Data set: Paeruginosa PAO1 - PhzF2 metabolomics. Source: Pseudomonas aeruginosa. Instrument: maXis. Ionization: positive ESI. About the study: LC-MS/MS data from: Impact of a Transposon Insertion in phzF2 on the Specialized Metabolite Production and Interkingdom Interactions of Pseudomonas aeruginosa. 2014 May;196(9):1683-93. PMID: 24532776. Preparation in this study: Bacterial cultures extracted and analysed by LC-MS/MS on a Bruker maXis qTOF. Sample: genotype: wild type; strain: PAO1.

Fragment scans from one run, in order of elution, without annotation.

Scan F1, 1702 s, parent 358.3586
dominant, > 20 %: m/z 106.0871,109.1063,177.1613,283.2047,296.3289,340.3556,341.3616,342.3620
intermediate, 5–20 %: m/z 314.3408

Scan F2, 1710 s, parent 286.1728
dominant, > 20 %: m/z 158.0600,159.0687,184.0766,185.0825,186.0539,198.0918,199.0975,212.1067
intermediate, 5–20 %: m/z 116.0509,132.0437,146.0596,156.0775,160.0741,162.0574,172.0751,183.0696,226.1230,240.1357

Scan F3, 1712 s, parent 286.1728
dominant, > 20 %: m/z 159.0686,172.0757,183.0680,184.0761,185.0836,186.0554,198.0916,212.1074
intermediate, 5–20 %: m/z 146.0595,158.0597,160.0744,162.0552,171.0689,174.0549,175.0626,199.0965,226.1244,240.1382

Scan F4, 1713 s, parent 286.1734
dominant, > 20 %: m/z 159.0683,184.0760,198.0918
intermediate, 5–20 %: m/z 132.0448,146.0600,158.0609,160.0754,162.0551,171.0693,172.0763,174.0556,183.0687,185.0829,186.0557,199.0958,212.1071,226.1230,240.1384

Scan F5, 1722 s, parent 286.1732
dominant, > 20 %: m/z 158.0608,159.0678,172.0762,184.0761,198.0919
intermediate, 5–20 %: m/z 132.0438,146.0604,160.0750,162.0549,171.0671,174.0540,183.0690,185.0825,186.0554,199.0956,212.1079,226.1235,240.1394

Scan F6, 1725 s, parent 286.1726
dominant, > 20 %: m/z 146.0603,158.0611,159.0695,160.0753,171.0672,172.0751,183.0681,184.0770,185.0832,186.0557,198.0918,226.1252,240.1378
intermediate, 5–20 %: m/z 130.0668,162.0554,182.0993,199.0984,212.1086

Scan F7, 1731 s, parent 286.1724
dominant, > 20 %: m/z 132.0449,158.0603,159.0681,160.0738,162.0556,172.0758,183.0671,184.0763,185.0822,198.0919,199.0953,212.1073
intermediate, 5–20 %: m/z 130.0654,144.0444,146.0628,174.0559,176.0725,186.0573

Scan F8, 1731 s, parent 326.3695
dominant, > 20 %: m/z 186.2210
intermediate, 5–20 %: m/z 170.1525,184.2064,199.2447,211.0802,224.1284,225.9061

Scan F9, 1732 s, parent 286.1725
dominant, > 20 %: m/z 132.0446,144.0457,146.0599,158.0612,159.0683,162.0550,172.0767,175.0620,183.0707,184.0766,185.0823,188.0694,198.0918,212.1051
intermediate, 5–20 %: m/z 105.0327,160.0762,176.0700,196.0776

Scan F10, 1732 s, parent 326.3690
dominant, > 20 %: m/z 186.2215
intermediate, 5–20 %: m/z 95.0848,105.0714,107.0886,182.0780,184.2053,187.2243,212.1098

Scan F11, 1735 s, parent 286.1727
dominant, > 20 %: m/z 158.0598,159.0681,160.0743,162.0557,172.0769,175.0652,183.0688,184.0754,185.0816,198.0908,199.0961,240.1403
intermediate, 5–20 %: m/z 144.0445,146.0604,211.1012,212.1072,226.1232,268.1699

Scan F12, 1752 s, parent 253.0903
dominant, > 20 %: m/z 179.0604,207.0559
intermediate, 5–20 %: m/z 115.9632,119.9584,153.0468,180.0636,181.0762,197.0723,197.0952,225.0635
minor, ≤ 5 %: m/z 208.0563,226.0662

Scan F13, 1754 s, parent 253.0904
dominant, > 20 %: m/z 179.0608,207.0554
intermediate, 5–20 %: m/z 180.0657,208.0603,225.0661
minor, ≤ 5 %: m/z 181.9200,197.0754,203.9427

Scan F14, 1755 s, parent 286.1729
dominant, > 20 %: m/z 130.0662,132.0445,144.0452,158.0604,159.0682,160.0751,162.0551,172.0753,174.0551,175.0636,176.0712,183.0685,184.0760,198.0912,212.1063
intermediate, 5–20 %: m/z 185.0822,199.0951,240.1389

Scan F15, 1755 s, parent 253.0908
dominant, > 20 %: m/z 179.0609,180.0643,207.0551
intermediate, 5–20 %: m/z 153.0458,181.0721,197.0749,206.1577,225.0676
minor, ≤ 5 %: m/z 118.9628,152.0521,208.0555,226.0708

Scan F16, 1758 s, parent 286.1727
dominant, > 20 %: m/z 130.0649,146.0598,158.0601,159.0681,160.0748,162.0561,172.0749,175.0639,184.0760,198.0911,212.1067
intermediate, 5–20 %: m/z 132.0449,174.0563,176.0705,186.0554,188.0708,199.0981,202.0867

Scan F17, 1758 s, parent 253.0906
dominant, > 20 %: m/z 179.0603,180.0650,207.0558
intermediate, 5–20 %: m/z 99.9900,101.0386,115.9631,123.0773,128.0502,155.0610,171.0537,181.0752,184.0636,193.1620,197.0708,208.0548,213.9179,225.0624,226.0709

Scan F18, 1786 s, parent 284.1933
dominant, > 20 %: m/z 159.0690,172.0758,198.0935
intermediate, 5–20 %: m/z 113.9612,117.0555,145.0575,158.0606,160.0765,173.0855,175.0610,184.0733,185.0782,186.0581,186.0918,199.1016,200.1038,212.1065,214.1284

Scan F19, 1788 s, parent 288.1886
dominant, > 20 %: m/z 159.0678,162.0555,172.0760,186.0929
intermediate, 5–20 %: m/z 117.8853,158.0578,160.0690,163.0579,173.0807,175.0641,185.0829,187.0933,198.0958,200.1064,214.1210,285.2014
minor, ≤ 5 %: m/z 130.0652,270.1858

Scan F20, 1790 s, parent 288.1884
dominant, > 20 %: m/z 159.0685,162.0558,172.0763,186.0919
intermediate, 5–20 %: m/z 130.0651,144.0433,158.0601,160.0726,163.0584,173.0805,175.0645,200.1068,214.1225,270.1876
minor, ≤ 5 %: m/z 145.0494,176.0737,187.0944,215.1314

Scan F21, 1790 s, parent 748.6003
dominant, > 20 %: m/z 184.0733
intermediate, 5–20 %: m/z 124.9951,133.9833,158.9628,174.9374,185.0795,230.9309,274.0859,283.0182,306.2772,361.2460,476.8070,491.3731,606.5603,635.3309

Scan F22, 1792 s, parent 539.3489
dominant, > 20 %: m/z 270.1862,271.1887,272.2004
intermediate, 5–20 %: m/z 133.9810,220.9221,227.1991,272.1649,273.2064
minor, ≤ 5 %: m/z 383.2968

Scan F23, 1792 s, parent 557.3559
dominant, > 20 %: m/z 270.1862,271.1892,272.1992,288.1970
intermediate, 5–20 %: m/z 271.7878,283.8544,289.1985,290.1976,417.1087

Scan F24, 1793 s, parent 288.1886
dominant, > 20 %: m/z 159.0688,162.0557,172.0764,186.0921
intermediate, 5–20 %: m/z 144.0444,160.0716,173.0824,214.1232
minor, ≤ 5 %: m/z 130.0649,158.0614,163.0588,175.0630,187.0943,200.1077,270.1863

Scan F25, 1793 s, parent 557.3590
dominant, > 20 %: m/z 270.1850,271.1875,272.2008,288.1962,289.1985
intermediate, 5–20 %: m/z 154.9460,227.1302,268.3177,273.2056,284.1996,287.9292,290.2044,292.1702,293.8981,341.3035,394.8946,501.1953
minor, ≤ 5 %: m/z 465.2553

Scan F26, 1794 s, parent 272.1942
dominant, > 20 %: m/z 159.0686,172.0763,184.0761,185.0831,270.1856
intermediate, 5–20 %: m/z 160.0736,168.0805,173.0817,186.0898
minor, ≤ 5 %: m/z 198.0917

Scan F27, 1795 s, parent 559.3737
dominant, > 20 %: m/z 270.1870,272.2019,273.2035,288.1967
intermediate, 5–20 %: m/z 271.1875,274.2063,289.2005
minor, ≤ 5 %: m/z 158.9626,159.0643,182.1022,198.9782,221.9133,272.1551,290.2036,292.0806,294.1897,389.2996

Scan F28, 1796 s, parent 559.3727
dominant, > 20 %: m/z 272.2020,273.2051,288.1957
intermediate, 5–20 %: m/z 270.1847,271.1907,289.1988,290.2007
minor, ≤ 5 %: m/z 145.8850,158.9641,159.0694,220.9326,264.2651,272.0339,272.1286,274.2003,294.1745,475.3190

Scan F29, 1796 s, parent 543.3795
dominant, > 20 %: m/z 272.2017
intermediate, 5–20 %: m/z 135.0072,199.1298,220.9458,270.1882,273.2043,274.1995,451.4919,465.2505
minor, ≤ 5 %: m/z 271.1859,279.2104,288.2031,400.9755

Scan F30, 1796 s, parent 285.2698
dominant, > 20 %: m/z 159.0688,162.0556,172.0762,186.0919
intermediate, 5–20 %: m/z 144.0453,158.0609,175.0630,200.1071,214.1236
minor, ≤ 5 %: m/z 130.0656,173.0845,228.1389,270.1870
